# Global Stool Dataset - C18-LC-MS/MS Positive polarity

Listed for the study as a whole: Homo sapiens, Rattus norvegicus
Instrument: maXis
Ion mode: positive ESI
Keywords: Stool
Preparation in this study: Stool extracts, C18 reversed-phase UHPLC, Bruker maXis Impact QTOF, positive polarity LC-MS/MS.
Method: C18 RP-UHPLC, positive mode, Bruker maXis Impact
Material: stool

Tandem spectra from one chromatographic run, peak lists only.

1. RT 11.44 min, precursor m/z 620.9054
+++ [> 33 %]: 393.9660, 477.9883, 540.0092, 558.0223, 564.8608, 565.3628, 620.9021
++ [8–33 %]: 210.1497, 224.1629, 455.9942, 475.9915, 565.8635, 611.8949, 612.3950

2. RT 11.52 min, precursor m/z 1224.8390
+++ [> 33 %]: 1224.8409
+ [≤ 8 %]: 212.1280, 224.1663, 425.3103, 426.3193, 620.9055, 621.4044, 621.9059, 1112.7358, 1113.7588, 1202.8577, 1203.8586, 1204.8628, 1205.8619

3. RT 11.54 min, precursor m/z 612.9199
+++ [> 33 %]: 100.1119, 156.1375
++ [8–33 %]: 151.0780, 210.1471, 224.1618, 269.1824, 415.2807, 434.2833, 436.7882, 464.8078, 500.8344, 556.8884, 561.3768, 589.3654

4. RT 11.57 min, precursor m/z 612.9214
+++ [> 33 %]: 100.1117
++ [8–33 %]: 101.1172, 151.0759, 156.1398, 157.0995, 212.1318, 224.1668, 358.7442, 492.8366, 493.3289, 500.3444, 556.8722, 557.3819, 612.9230

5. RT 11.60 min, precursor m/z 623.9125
+++ [> 33 %]: 622.0315
++ [8–33 %]: 540.0078, 623.9156
+ [≤ 8 %]: 393.9730, 413.9799, 455.9901, 475.9950, 477.9899, 558.0170, 564.8574, 565.3637, 620.9061, 621.4058, 621.9062

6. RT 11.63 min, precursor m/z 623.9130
+++ [> 33 %]: 622.0314
++ [8–33 %]: 540.0115, 564.8547, 623.9111
+ [≤ 8 %]: 100.1115, 415.9754, 475.9988, 477.9936, 565.3636, 567.8628, 615.4173, 620.9028, 621.4077, 621.9083

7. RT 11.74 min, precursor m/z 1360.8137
+++ [> 33 %]: 1224.8405, 1225.8356
++ [8–33 %]: 1226.8416, 1227.8513
+ [≤ 8 %]: 283.2380, 536.5306, 647.3300, 751.2674, 982.5339, 1009.2432, 1128.7023, 1225.1110, 1225.9880, 1228.8669

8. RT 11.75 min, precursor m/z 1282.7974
+++ [> 33 %]: 1224.8350, 1225.8406, 1226.8369
++ [8–33 %]: 1134.7073, 1282.7845
+ [≤ 8 %]: 411.2490, 621.4177, 649.2785, 741.1786, 743.1931, 1010.8099, 1128.7101, 1130.7306, 1131.7319

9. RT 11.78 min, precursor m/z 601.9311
+++ [> 33 %]: 100.1117, 156.1021, 156.1382, 171.1498, 199.1442, 224.1649, 270.1817, 397.2803
++ [8–33 %]: 128.1078, 142.0858, 210.1497, 241.1916, 298.2138, 323.2349

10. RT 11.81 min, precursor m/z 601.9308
+++ [> 33 %]: 100.1118, 128.1070, 156.1026, 156.1381, 171.1484, 199.1437, 224.1646, 241.1913, 270.1833, 425.3146
++ [8–33 %]: 100.0401, 157.0984, 210.1480, 298.2140

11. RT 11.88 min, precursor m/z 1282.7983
+++ [> 33 %]: 1224.8287, 1225.8301
++ [8–33 %]: 209.0076, 379.2884, 621.3925, 690.3934, 755.4133, 893.9087, 1128.6969, 1135.7390, 1224.9956, 1226.8401, 1227.8478, 1282.7910

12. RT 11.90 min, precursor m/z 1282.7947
+++ [> 33 %]: 1224.8395, 1225.8381, 1226.8652
++ [8–33 %]: 141.0962, 210.1846, 215.1122, 351.2624, 574.3251, 716.4727, 866.7563, 1225.9581, 1226.8204, 1227.8601, 1282.7887

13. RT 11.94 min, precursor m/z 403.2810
+++ [> 33 %]: 171.1376
++ [8–33 %]: 105.0690, 151.9922, 172.1436, 173.9160, 187.0060, 189.0529, 217.9874, 219.2070, 243.0948, 249.8854, 283.1037, 333.0990, 403.2787

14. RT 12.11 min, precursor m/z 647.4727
+++ [> 33 %]: 647.4689
++ [8–33 %]: 139.1174, 175.0318, 234.9270, 249.2637, 317.1615, 337.2112, 350.2267, 351.2299, 382.2605, 395.2444, 462.3813, 525.2679, 645.4200

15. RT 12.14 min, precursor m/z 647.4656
+++ [> 33 %]: 647.4647
++ [8–33 %]: 115.0959, 173.0702, 177.0627, 248.8495, 269.2212, 321.2453, 325.8541, 327.2389, 373.1935, 476.1989, 483.3233, 557.3738, 601.2229

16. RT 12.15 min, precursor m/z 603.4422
+++ [> 33 %]: 603.4413
++ [8–33 %]: 100.1095, 138.1227, 140.0668, 156.1037, 156.1362, 194.1235, 270.1819, 299.1236, 325.1985, 327.2326, 340.2217, 352.9847, 397.2863

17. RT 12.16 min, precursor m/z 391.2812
+++ [> 33 %]: 391.2824
++ [8–33 %]: 93.0731, 98.9862, 149.1386, 152.1271, 169.0200, 183.0584, 198.0370, 199.1519, 221.1508, 258.3071, 303.2284, 303.2772, 334.3372

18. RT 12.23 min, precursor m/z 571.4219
+++ [> 33 %]: 571.4199
++ [8–33 %]: 123.1127, 190.0902, 213.1719, 231.0071, 252.0330, 293.2144, 311.1439, 366.0627, 377.2828, 424.8396, 443.3155, 497.2207, 522.6788

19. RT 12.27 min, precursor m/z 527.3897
+++ [> 33 %]: 527.3917
++ [8–33 %]: 120.0834, 124.9433, 173.0164, 215.1615, 218.1899, 221.1448, 226.0550, 245.1413, 302.9656, 311.1683, 525.3177, 525.3624, 525.4028

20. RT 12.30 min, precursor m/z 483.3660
+++ [> 33 %]: 483.3652
++ [8–33 %]: 131.0076, 136.0468, 140.0686, 144.0129, 173.0703, 174.9845, 211.9085, 252.2603, 284.1014, 293.9518, 307.2607, 310.0195, 407.1606

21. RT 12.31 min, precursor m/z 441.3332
+++ [> 33 %]: 441.3326
++ [8–33 %]: 157.0077, 158.0346, 171.9945, 210.0779, 219.1423, 229.0476, 241.9371, 305.2744, 312.1546, 319.1008, 327.2233, 329.1745, 439.3377

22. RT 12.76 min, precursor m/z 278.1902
+++ [> 33 %]: 149.0218
++ [8–33 %]: 121.0318, 129.0787, 139.1151, 143.0699, 150.0275, 157.0999, 157.1199, 184.8837, 186.1218, 249.1493, 262.1610, 263.1634, 278.1880

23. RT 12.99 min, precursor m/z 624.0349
+++ [> 33 %]: 622.0310
++ [8–33 %]: 540.0076
+ [≤ 8 %]: 229.9207, 331.9568, 351.9546, 353.9567, 393.9659, 413.9714, 455.9896, 475.9926, 477.9925, 541.0036, 558.0175, 624.0301

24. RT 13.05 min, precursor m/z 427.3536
+++ [> 33 %]: 165.0914
++ [8–33 %]: 166.0945, 185.0162, 205.1229
+ [≤ 8 %]: 114.9319, 122.0998, 135.0841, 149.0950, 158.9790, 205.0948, 231.9629, 272.2861, 283.1103, 388.2768

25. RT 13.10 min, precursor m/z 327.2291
+++ [> 33 %]: 327.2293
++ [8–33 %]: 125.0723, 135.1140, 141.9047, 150.0210, 165.1238, 192.0161, 197.1289, 230.1408, 235.8784, 244.8738, 261.8878, 262.8892, 325.2243

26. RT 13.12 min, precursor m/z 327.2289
+++ [> 33 %]: 327.2302
++ [8–33 %]: 123.1214, 124.0890, 185.0052, 189.0884, 195.1190, 198.1852, 202.8661, 206.0294, 215.8897, 233.8967, 237.8944, 260.2017, 325.2126

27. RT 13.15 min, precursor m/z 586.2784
+++ [> 33 %]: 299.1396, 301.1537
++ [8–33 %]: 286.1297, 288.1478, 300.1425, 302.1579
+ [≤ 8 %]: 227.1177, 269.1046, 271.1440, 287.1348, 297.1215, 571.2566, 584.2628, 586.2774

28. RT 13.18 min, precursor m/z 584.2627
+++ [> 33 %]: 299.1390
++ [8–33 %]: 286.1310, 288.1449, 300.1423, 301.1544
+ [≤ 8 %]: 211.0880, 227.1164, 271.1086, 271.1422, 285.1226, 287.1334, 297.1261, 302.1600, 584.2640

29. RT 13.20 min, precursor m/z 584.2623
+++ [> 33 %]: 299.1388
++ [8–33 %]: 286.1319, 300.1420, 301.1536
+ [≤ 8 %]: 227.1173, 269.1009, 271.1098, 271.1416, 287.1331, 288.1444, 297.1210, 299.1830, 302.1609, 584.2608

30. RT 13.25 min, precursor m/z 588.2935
+++ [> 33 %]: 301.1550
++ [8–33 %]: 288.1463, 299.1394, 300.1418, 302.1579
+ [≤ 8 %]: 273.1219, 273.1614, 286.1277, 287.1376, 289.1500, 303.1607, 586.2779, 588.2910

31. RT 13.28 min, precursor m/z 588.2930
+++ [> 33 %]: 301.1550
++ [8–33 %]: 288.1467, 299.1389, 300.1410, 302.1579
+ [≤ 8 %]: 229.1362, 273.1249, 273.1571, 286.1310, 287.1359, 289.1509, 586.2793, 588.2950

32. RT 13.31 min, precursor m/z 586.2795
+++ [> 33 %]: 299.1389, 301.1549
++ [8–33 %]: 286.1307, 288.1464, 300.1431, 302.1562
+ [≤ 8 %]: 273.1243, 273.1597, 287.1325, 289.1496, 464.2231, 586.2773

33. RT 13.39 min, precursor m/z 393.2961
+++ [> 33 %]: 149.0229, 393.2969
++ [8–33 %]: 58.9833, 120.0791, 150.0275, 158.9926, 167.0320, 171.1378, 174.9896, 177.0096, 184.9890, 192.1401, 236.0585, 349.2274

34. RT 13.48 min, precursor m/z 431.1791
+++ [> 33 %]: 431.1779
++ [8–33 %]: 164.0870, 177.0863, 215.1090, 291.0958, 401.1422, 404.6813, 418.2284, 429.3230
+ [≤ 8 %]: 93.0673, 271.2110, 294.1560, 343.1464, 387.2353

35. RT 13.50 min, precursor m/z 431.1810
+++ [> 33 %]: 431.1776
++ [8–33 %]: 161.0608, 391.2794, 415.1440, 416.1584, 426.7878, 428.2838, 429.3117
+ [≤ 8 %]: 147.0027, 233.0112, 263.0856, 310.1031, 374.1961, 429.1701

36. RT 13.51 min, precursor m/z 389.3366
+++ [> 33 %]: 149.0215
++ [8–33 %]: 126.0946, 150.0291, 167.0375, 226.1684, 238.0752, 261.1001, 300.2486, 303.9037, 318.7063, 342.3145, 346.2018, 349.1260, 387.2164

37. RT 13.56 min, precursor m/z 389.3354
+++ [> 33 %]: 149.0232
++ [8–33 %]: 121.0416, 150.0297, 161.0963, 168.0677, 195.0524, 199.1462, 207.1180, 303.9075, 309.2639, 321.8299, 333.1352, 371.3105, 389.3321

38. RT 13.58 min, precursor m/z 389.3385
+++ [> 33 %]: 149.0238
++ [8–33 %]: 123.0465, 157.0974, 167.0309, 195.1802, 217.1606, 233.1389, 233.8953, 251.1722, 290.1844, 326.3531, 346.3058, 387.3776, 389.3328

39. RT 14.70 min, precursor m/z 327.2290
+++ [> 33 %]: 327.2282
++ [8–33 %]: 115.9670, 128.9658, 158.9665, 192.8752, 215.8870, 220.8700, 228.8931, 233.9022, 234.9034, 235.8982, 243.8868, 251.9194, 263.8987

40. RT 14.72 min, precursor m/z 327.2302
+++ [> 33 %]: 327.2280
++ [8–33 %]: 158.9609, 186.2162, 210.8858, 215.8889, 216.8927, 217.8878, 220.8660, 222.8597, 228.9032, 240.8746, 243.8840, 263.8921, 325.2153

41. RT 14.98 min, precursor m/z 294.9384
+++ [> 33 %]: 115.9648, 117.9602, 133.9765
++ [8–33 %]: 46.9522, 107.0612, 119.9511, 135.9709, 148.0340, 211.9481, 228.1223, 229.9555, 232.9512, 247.9649, 270.9859

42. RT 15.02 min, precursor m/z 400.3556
+++ [> 33 %]: 400.3564
++ [8–33 %]: 113.0664, 158.9941, 169.0511, 184.9892, 186.0206, 197.0425, 232.1415, 233.0760, 260.9496, 312.3127, 385.3409, 388.0184, 398.3413

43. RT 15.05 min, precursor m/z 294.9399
+++ [> 33 %]: 115.9645, 117.9601
++ [8–33 %]: 68.9387, 99.9499, 114.0919, 115.9936, 119.9569, 121.9526, 133.9754, 211.9470, 213.9443, 229.9563, 247.9674, 293.2235

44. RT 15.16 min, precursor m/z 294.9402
+++ [> 33 %]: 115.9648, 117.9591
++ [8–33 %]: 118.9630, 119.9553, 133.9751, 158.9703, 160.9830, 162.0414, 185.1002, 211.9531, 229.9577, 231.9545, 236.1307, 247.9719

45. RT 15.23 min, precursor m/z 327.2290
+++ [> 33 %]: 233.8981, 327.2296
++ [8–33 %]: 115.9656, 202.8540, 212.8869, 215.8884, 230.8808, 232.8656, 235.8924, 238.8755, 243.8844, 245.8841, 253.9047, 325.2177

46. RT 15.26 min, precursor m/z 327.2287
+++ [> 33 %]: 327.2310
++ [8–33 %]: 158.9589, 210.8889, 215.8901, 217.8880, 222.8593, 228.8956, 230.8708, 238.8873, 240.8703, 241.1215, 243.8809, 261.8946, 325.2178

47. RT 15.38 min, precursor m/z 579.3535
+++ [> 33 %]: 579.3555
++ [8–33 %]: 159.0117, 199.0511, 242.1105, 327.2291, 381.1462, 388.2183, 493.2180, 520.3370, 576.4217
+ [≤ 8 %]: 162.0136, 376.9860, 443.1298, 577.4155

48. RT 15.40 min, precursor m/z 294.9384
+++ [> 33 %]: 115.9633, 117.9597
++ [8–33 %]: 114.0939, 116.9697, 118.9623, 119.9539, 125.9588, 133.9772, 135.9699, 158.9634, 186.9872, 211.9453, 229.9566, 247.9700

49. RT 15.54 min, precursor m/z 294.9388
+++ [> 33 %]: 115.9641, 117.9595
++ [8–33 %]: 98.9597, 116.9658, 118.9763, 119.9546, 133.9754, 140.0521, 158.0106, 158.9658, 215.9321, 229.9637, 247.9677, 249.9737

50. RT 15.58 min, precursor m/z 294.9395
+++ [> 33 %]: 115.9638, 117.9597, 119.9552
++ [8–33 %]: 99.0182, 133.9758, 158.9604, 197.1070, 211.1052, 211.9450, 213.9455, 229.9539, 231.9572, 247.9669, 249.9563

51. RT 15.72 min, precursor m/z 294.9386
+++ [> 33 %]: 115.9642, 117.9591
++ [8–33 %]: 99.9677, 119.9558, 131.0488, 133.9749, 134.0144, 138.1066, 158.9667, 211.9464, 229.9578, 247.9689, 249.9711, 293.1858

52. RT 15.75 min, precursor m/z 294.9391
+++ [> 33 %]: 115.9642, 117.9611
++ [8–33 %]: 118.9685, 119.9539, 133.9748, 135.9707, 158.9627, 185.9669, 211.9481, 229.9609, 239.1509, 247.9713, 249.9642, 293.1885

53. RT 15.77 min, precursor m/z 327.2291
+++ [> 33 %]: 327.2301
++ [8–33 %]: 126.9677, 192.8770, 210.8843, 212.8803, 215.8917, 222.8652, 230.8651, 233.9010, 235.8939, 245.8763, 251.9090, 261.8911, 325.2084

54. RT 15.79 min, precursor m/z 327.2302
+++ [> 33 %]: 327.2301
++ [8–33 %]: 115.9625, 158.9692, 192.8709, 210.8860, 215.8850, 217.8853, 220.8614, 230.8649, 233.8994, 243.8833, 245.8829, 256.8903, 261.8947

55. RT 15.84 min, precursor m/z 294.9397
+++ [> 33 %]: 115.9640, 117.9593
++ [8–33 %]: 96.0830, 116.9653, 118.9626, 119.9560, 133.9747, 158.9637, 182.2152, 185.9694, 196.0034, 229.9578, 231.9539, 247.9712

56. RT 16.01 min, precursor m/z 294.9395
+++ [> 33 %]: 115.9641, 117.9591
++ [8–33 %]: 83.0456, 93.0904, 118.9622, 119.9579, 135.9761, 158.9629, 162.0108, 211.9425, 229.9525, 239.1401, 247.9662, 293.1617

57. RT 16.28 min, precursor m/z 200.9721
+++ [> 33 %]: 96.9376
++ [8–33 %]: 93.9717, 97.9401, 114.9474, 133.9796, 137.9653, 140.9517, 141.9350, 143.9669, 154.0375, 155.9764, 159.9478, 175.9555, 200.9760

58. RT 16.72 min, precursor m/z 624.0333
+++ [> 33 %]: 622.0297
++ [8–33 %]: 540.0071
+ [≤ 8 %]: 309.9510, 331.9516, 351.9586, 393.9708, 455.9866, 475.9924, 477.9889, 558.0157, 624.0325

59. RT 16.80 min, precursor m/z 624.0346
+++ [> 33 %]: 622.0284
++ [8–33 %]: 477.9908, 540.0038
+ [≤ 8 %]: 331.9515, 351.9567, 353.9507, 393.9680, 413.9749, 415.9676, 455.9858, 475.9952, 541.0092, 558.0148, 624.0317

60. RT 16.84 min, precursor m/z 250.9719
+++ [> 33 %]: 115.9599, 133.9692
++ [8–33 %]: 113.9608, 117.9606, 174.9183, 174.9830
+ [≤ 8 %]: 112.9667, 152.9461, 159.9676, 166.9201, 170.9608, 180.0182, 192.9396, 210.9166
